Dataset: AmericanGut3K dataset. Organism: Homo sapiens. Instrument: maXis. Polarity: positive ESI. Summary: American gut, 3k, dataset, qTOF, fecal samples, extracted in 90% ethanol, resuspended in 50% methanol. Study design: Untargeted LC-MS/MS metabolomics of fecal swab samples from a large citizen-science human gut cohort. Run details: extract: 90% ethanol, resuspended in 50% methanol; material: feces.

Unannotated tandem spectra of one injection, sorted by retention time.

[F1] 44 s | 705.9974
Intense (30-100%) | 644.0102,705.9877,645.0162
Moderate (5-30%) | 602.0295,603.0195,375.9851,477.9287,582.0551,141.0579,290.9864,83.0222,590.8690,678.0038,597.7954,703.9732,271.9557,498.4486,396.7159,379.4644,611.9687,88.1122,376.9456,281.0695,569.0866,564.0437,582.0135,584.9904,663.9926,529.9530,668.9413,686.9290,315.1880,186.9612,347.0047,435.9891,685.9875

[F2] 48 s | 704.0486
Intense (30-100%) | 644.0120
Moderate (5-30%) | 602.0201,645.0131,561.9874,243.9432,237.9958,248.9165,655.9233,84.0804,292.9203,296.8803,305.9611,445.2763,646.0034,251.0696,257.9830,290.9554,467.1547,561.0743,544.9442,603.0333,635.7959,677.9882,419.0196,437.8518,608.3815,644.7818,661.1251
Faint (0-5%) | 207.9857,360.9540,527.8403,622.0376,640.5142,287.0375,462.8735,481.7804

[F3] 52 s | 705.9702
Intense (30-100%) | 644.0132
Moderate (5-30%) | 602.0283,582.0024,685.9719,622.0257,645.0103,168.0126,194.0720,415.1017,84.9113,88.1120,244.9345,351.9604,365.2309,529.0935
Faint (0-5%) | 152.9602,539.9918,498.0095,605.3076,330.9406,456.9877,457.9808,604.0111,643.9310,644.8484,254.9258,313.0850,453.0600,497.0755,531.9469,270.9784,478.9676,311.9459,331.9574,580.9205,686.0428

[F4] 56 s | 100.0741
Intense (30-100%) | 100.0754,88.0242
Moderate (5-30%) | 97.0283
Faint (0-5%) | 83.0437

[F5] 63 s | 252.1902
Intense (30-100%) | 176.9479,224.1610,234.1833,121.0658,181.0192,126.0164,218.1580,210.1374,246.9990,229.0827,166.1235,223.1786,249.0885

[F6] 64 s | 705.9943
Intense (30-100%) | 644.0079,645.0159
Moderate (5-30%) | 622.0311,602.0182,685.9799,646.0131,582.0067,583.9058,517.9966,389.8235,245.9438,657.9694,561.9979,543.0333,558.1591,323.0510,347.9919,596.8193,86.0980,593.0485,495.9399,84.0787,208.9859,402.8922,415.9707,623.0236,649.1041,289.9418,381.1971,404.0128,393.9629,555.9437,560.0250,561.9626,643.7758,291.9392

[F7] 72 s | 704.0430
Intense (30-100%) | 644.0135
Moderate (5-30%) | 645.0120,602.0244,582.0038,562.0068,207.9569,646.1688,464.9923,635.9896,685.9435,418.0769,455.9826,622.0476,546.4836,568.7177,229.9209,474.7883,518.0031,647.0224,469.8875,472.8910,503.9391,283.0224,350.9618,491.0155,601.9111
Faint (0-5%) | 182.9025,515.4338,476.9795

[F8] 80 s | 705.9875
Intense (30-100%) | 644.0156,705.9835
Moderate (5-30%) | 602.0407,542.0097,645.0156,622.0439,517.7576,644.7570,685.9805,476.0020,84.0824,602.8455,387.8485,518.0048,643.9446,158.9225,149.0470,311.9571,278.9500,599.9637,86.0975,423.9016
Faint (0-5%) | 300.9826,456.7405,623.0159,521.0710,582.0045,677.9943,649.2611,599.1627,353.0283,540.0029,657.9774,267.2678,468.6952,603.0078

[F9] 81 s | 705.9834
Intense (30-100%) | 644.0101,705.9811
Moderate (5-30%) | 645.0128,602.0140,395.0182,413.9735,212.9104,517.9941,582.0058,513.9347,561.1406,288.9268,373.9711,622.0298,411.9735,529.8867
Faint (0-5%) | 499.9803,229.9268,456.9677,542.0009,311.9511,514.8879,668.9844,677.9732,685.9698,288.9888,702.9996,339.2050,555.9486,657.9006,238.9318,527.0602,583.0341,632.1901

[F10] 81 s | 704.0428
Intense (30-100%) | 644.0140
Moderate (5-30%) | 518.0088,645.0161,602.0236,84.9153,309.9565,603.0002,539.9626,83.0205,588.9392,330.9346,491.1075,345.0766,664.3339,685.9632,392.0155,490.9062,259.8423,535.9643
Faint (0-5%) | 244.0990,288.9458,551.0131,672.1572,393.9865,582.0259,254.9299,274.9388,521.3364,525.1104,643.9464,406.8753,447.9393,455.9821,482.7612,487.8241,190.0415

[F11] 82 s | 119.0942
Intense (30-100%) | 96.9967

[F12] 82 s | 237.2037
Intense (30-100%) | 147.1181,219.1721,105.0716,138.1269,109.0987
Moderate (5-30%) | 184.9205,148.1211,121.0987,142.1258,136.1151,196.0285,135.0820,219.1339,213.9098,219.1970,235.1870,135.1199,231.9348,176.1407,177.1087,201.0795

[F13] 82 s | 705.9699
Intense (30-100%) | 644.0060,705.9788
Moderate (5-30%) | 645.0187,602.0200,582.0179,603.0094,632.3800
Faint (0-5%) | 87.0704,292.9255,313.9458,481.0222,86.0995,524.0337,455.9953,641.4977,283.0558,424.9629,289.9394,426.9511,573.0107,338.1739,194.9442,647.2199,260.9845,440.9757,640.3859,84.9104,206.9911,415.9756,622.0192,646.0263,649.8635,647.0036,694.8175,311.9416,435.9670

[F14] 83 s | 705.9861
Intense (30-100%) | 705.9812,644.0136,602.0214,645.0205
Moderate (5-30%) | 308.9306,612.1177,245.9425,186.9663,622.0140,603.0117,332.9275,529.9580,421.9424,603.2584,217.1024,610.4234,349.9059,597.9592,84.9509,397.2915,522.9294,602.8378,685.9815,437.9165,263.9464,413.9895,570.8539,577.9769,686.4132,601.9714,228.9135,331.9497,334.8977,374.9970,441.1581,637.9730

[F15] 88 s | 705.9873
Intense (30-100%) | 705.9817,644.0079,602.0281
Moderate (5-30%) | 622.0302,532.9006,562.0070,582.0146,415.1112,584.0605,566.0211,371.9767,473.9958,471.7942,373.9695,545.9787,645.0146,385.7785,510.4668,557.9265,327.0174,406.2071,455.9910,613.2179,694.8936,517.9944,519.9999,522.8286,646.0024,84.9597,292.9386,350.1218,519.0099,379.1970
Faint (0-5%) | 287.9532,546.9140,654.8736

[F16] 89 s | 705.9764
Intense (30-100%) | 644.0114,705.9783,645.0145
Moderate (5-30%) | 622.0389,602.0252,602.0529,270.9793,564.0862,582.0067,244.9341,605.8983,653.0129,84.9580,643.9367,319.0595,539.0393,685.9550,656.7142,385.2712,517.9906,603.0271
Faint (0-5%) | 231.9132,247.9346,456.9911,541.8670,342.8504,650.6252,678.0029,703.9895,365.2279,533.0385,657.9816,225.9611

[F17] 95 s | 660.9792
Intense (30-100%) | 264.0859,468.5302,388.9568,456.0772,495.2635,177.0768,519.1395,630.3976,510.5191,514.4619,538.9588,339.0193,620.7513,471.8389,597.8591,585.7227,600.9174,606.8452,599.6534

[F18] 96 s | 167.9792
Intense (30-100%) | 84.9594
Moderate (5-30%) | 125.9841,167.9793,102.9703,151.0992,89.0593,85.9631,121.1029,163.9901,121.0763,126.9494

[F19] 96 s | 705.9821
Intense (30-100%) | 644.0079,705.9872
Moderate (5-30%) | 645.0187,602.0126,562.2236,665.9881,517.9899,622.0464,498.0058,290.9260,248.9796,582.0225,342.0000,449.2664,619.9751,84.0825,478.8008,543.0067
Faint (0-5%) | 242.0967,643.9150,380.9787,441.0532,562.0016,576.9351,686.9756,289.9427,661.1818,644.9691,678.0190,183.9527,449.1406,466.0709,592.6542,366.8498,371.9716,558.0147

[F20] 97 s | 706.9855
Intense (30-100%) | 644.0087
Moderate (5-30%) | 602.0217,644.9952,622.0228,706.9898,540.0083,582.0201,678.6328,442.7767,603.0089,641.4810,398.9911,609.9476,201.0159,89.1095,242.9217,327.9644,596.8008,520.0065,485.1233,522.0146,530.9587,476.1254,508.8684,234.9319,517.0749,579.9529,646.1504,477.9796,423.1611,498.0470,651.3712,436.8238,499.2379,677.9841,703.9792

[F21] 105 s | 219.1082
Intense (30-100%) | 217.1023
Moderate (5-30%) | 90.0548,219.1090,174.1116,105.0299,174.9940,178.0100,202.1064,140.1659,154.9412

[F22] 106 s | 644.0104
Intense (30-100%) | 644.0112
Moderate (5-30%) | 641.0093,602.0219,641.5103,639.9953
Faint (0-5%) | 335.8568,348.7788,540.5546,570.9807,267.9991,302.8794,321.1138,421.1652,364.0737,80.9471,248.9276,333.9445,601.9705,637.9724,296.0770,587.8749,499.9894,589.0551,304.9353,415.9872,465.2197,426.9669,451.2294,512.9118

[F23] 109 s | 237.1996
Intense (30-100%) | 133.0954,219.1752,120.0781,150.0480,121.1096,140.9990,147.1139,150.1274,151.1141,209.0797,115.0526,81.0687,233.0344,158.1205,177.1488,220.0954,124.9519,219.0421

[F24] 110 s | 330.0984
Intense (30-100%) | 223.0426,312.0908
Moderate (5-30%) | 224.0440,191.0718,227.2049,208.0229,151.1489,328.1013,247.0831,290.3452,93.0705,207.0885,273.1398,119.9857,252.1908,176.0871,222.1064,180.0902,270.9247,300.0868,161.0737,193.0817,192.0796,192.1051,194.0392,252.0583,208.0964,283.9080,311.1662,177.0443,224.0924,228.0725,286.9287,318.9027,231.0345,262.9366

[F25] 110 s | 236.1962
Intense (30-100%) | 105.0684,207.0566,189.0430,218.2002,190.0632,213.0731,149.1358,209.9516,230.9480,227.0206,219.1780
Moderate (5-30%) | 218.1410,145.1014,223.1010,220.1890,201.8682,150.1325,152.0188,181.0484,201.0983,181.0974

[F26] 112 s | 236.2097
Intense (30-100%) | 149.1356,91.0442,219.1740,148.1228,125.0921,114.0530,174.1314,159.0865
Moderate (5-30%) | 99.9873,218.1057,188.9222,121.1011,214.9303,136.0620,147.1186,163.0280,207.1248

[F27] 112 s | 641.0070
Intense (30-100%) | 602.0180,443.0033,247.0836,579.9641,522.0417,372.0325,615.0494,371.9982,437.8029,378.1466,422.8913
Moderate (5-30%) | 343.0953,499.1108,562.5635,404.0963,488.7587,171.9359,299.0166,368.9491,578.2100,460.0491,555.0632,461.9114,191.9559,515.5223,546.8836,563.0477,566.9911,574.2260,248.9173,456.9878,602.9537,637.9595,412.9739,462.2082

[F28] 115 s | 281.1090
Intense (30-100%) | 123.0801,235.0965,182.1198,265.2520,145.0166,173.0708,122.0727,194.0274
Moderate (5-30%) | 85.0973,246.9288,121.0233,127.0365,196.0752,136.0643,162.0090,195.1154,206.8147,97.1001,263.9044,230.1266

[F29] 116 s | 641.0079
Intense (30-100%) | 602.0243,499.1253,641.0055,333.0900,293.1511,547.4659,609.0825,274.9330,584.3923,378.2139,384.9932,488.8265,301.0775,232.9250,563.0157,330.9140,346.9590,516.1720,637.9789,206.8928,258.9990,612.9436,519.1398,209.0559,291.9404,538.0145,599.2299,370.8486,407.9027,413.9682,540.1453,582.0178,204.0884,288.9379,351.9566,455.9804

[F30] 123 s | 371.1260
Intense (30-100%) | 371.1309,167.0681,223.0405,179.0155
Moderate (5-30%) | 312.0898,300.0926,288.9943,355.9594,336.6961,369.2059,180.0236,360.0208,160.0779,211.0400,221.0924,309.9654,190.0086,217.0725,151.0244,189.0327,306.8914,191.0747,208.1013,243.1618,357.9855,239.0332,347.9951,354.1043,187.0324,215.0773,257.0425,224.0438,252.0652,270.2091,328.1383,195.0908

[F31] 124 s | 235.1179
Intense (30-100%) | 103.0352,133.0998,87.0442,190.1241,202.1191,206.0799
Moderate (5-30%) | 93.0746,121.1112,217.0931,219.1747,89.0614,138.0968,232.1703,84.9601,111.0986,107.0826,151.9215,139.0447,139.0701,201.1642,219.1987,180.9734,216.9371,219.0479,86.0567,129.0501,214.0860,189.9069,191.0896,166.9819

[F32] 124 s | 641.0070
Intense (30-100%) | 602.0159,586.9749,641.0157,585.1327,381.2523,391.0815,451.1234,409.0527,241.9802,289.0915,582.0070,588.5408,638.9797,192.1409,373.9497,196.0470,239.0228,296.0690,394.0168,493.2144,514.0581,576.5704,285.0135,297.9732,463.1288,581.1902,241.0837,456.9980,347.0136,427.9675,463.0925,317.0944,246.9170,442.0162,581.9678,337.2048

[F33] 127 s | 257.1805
Intense (30-100%) | 239.1491
Moderate (5-30%) | 133.0853,89.0592,240.1519,177.1130
Faint (0-5%) | 151.0967,241.1537,195.1248

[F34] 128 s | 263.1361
Intense (30-100%) | 261.1331,263.1375
Faint (0-5%) | 261.0905,138.1670,201.1718

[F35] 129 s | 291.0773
Intense (30-100%) | 291.0806,289.0915
Moderate (5-30%) | 221.0670,177.0420,206.1175,133.0191,231.0872,136.0723,152.1019,275.2458,267.1254,289.1666,159.0283,181.0373,165.0551,261.1262,247.1129,163.0304,265.1015,195.0564,210.1087,233.0696
Faint (0-5%) | 180.1118

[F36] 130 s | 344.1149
Intense (30-100%) | 237.0598
Moderate (5-30%) | 239.0560,238.0612,326.1001,344.1182,204.0250,329.1120,181.0843,207.0155,228.8670,330.0797,176.0744,166.0620,188.0452,283.1391,176.0507,237.0980,222.1118,190.0865,210.0282,229.1511,261.1232,317.1252,325.0750,342.2028,76.0184,214.9301,307.0898,192.0263
Faint (0-5%) | 178.0098,284.1304,206.0766,134.0960,208.0892,326.0180,302.0575

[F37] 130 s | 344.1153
Intense (30-100%) | 237.0573
Moderate (5-30%) | 225.0582,314.1090,204.0274,326.1029,194.0386,191.0730,344.1119,227.0817,321.9314,342.2343,205.9976,238.0604,181.0816,155.0733,236.0720,222.0388,210.0146,298.1172
Faint (0-5%) | 148.9780,174.0159,283.0834,221.1120,162.1330,162.0525,181.0312,241.0093,265.0587,271.8927,207.1006,188.0786,190.0926,195.0087,207.0109,266.0652,285.1364

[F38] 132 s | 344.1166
Intense (30-100%) | 237.0585
Moderate (5-30%) | 205.0868,326.1062,181.0857,207.0085,175.0755,227.0771,194.0431,207.0933,206.0938,344.1170,191.0686,239.0510,163.0770
Faint (0-5%) | 193.0289,204.0218,102.0898,174.0150,83.0505,309.1547,304.1278,250.9988,314.9265,193.0529,238.0596,145.0643,208.1050,147.0434,165.0537,195.0128,240.0666,183.0379,209.0029,244.0607,162.0103,195.0432

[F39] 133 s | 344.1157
Intense (30-100%) | 237.0577
Moderate (5-30%) | 326.1072,205.0878,181.0840,176.0826,342.2718,225.0594,227.0540,190.0676,204.0769,174.0148
Faint (0-5%) | 344.1200,173.0707,193.0259,174.0777,247.1023,182.0801,208.0638,273.1242,207.0457,314.0994,133.0141,200.0955,148.0535,209.0940,186.1112,236.9910,238.0544,239.0517,131.0459,164.0223,222.0410,217.7846,236.1203,325.1465,127.0548

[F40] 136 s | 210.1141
Intense (30-100%) | 210.1132,192.1369
Moderate (5-30%) | 175.0950,185.9975,95.0928,137.0475,186.0589,195.8239,151.1100,133.1036,168.9263,168.9614,186.9828,204.9334,89.0606,103.0764,193.0886,123.0812,182.1142,195.1232,111.1192,163.0299,193.1393
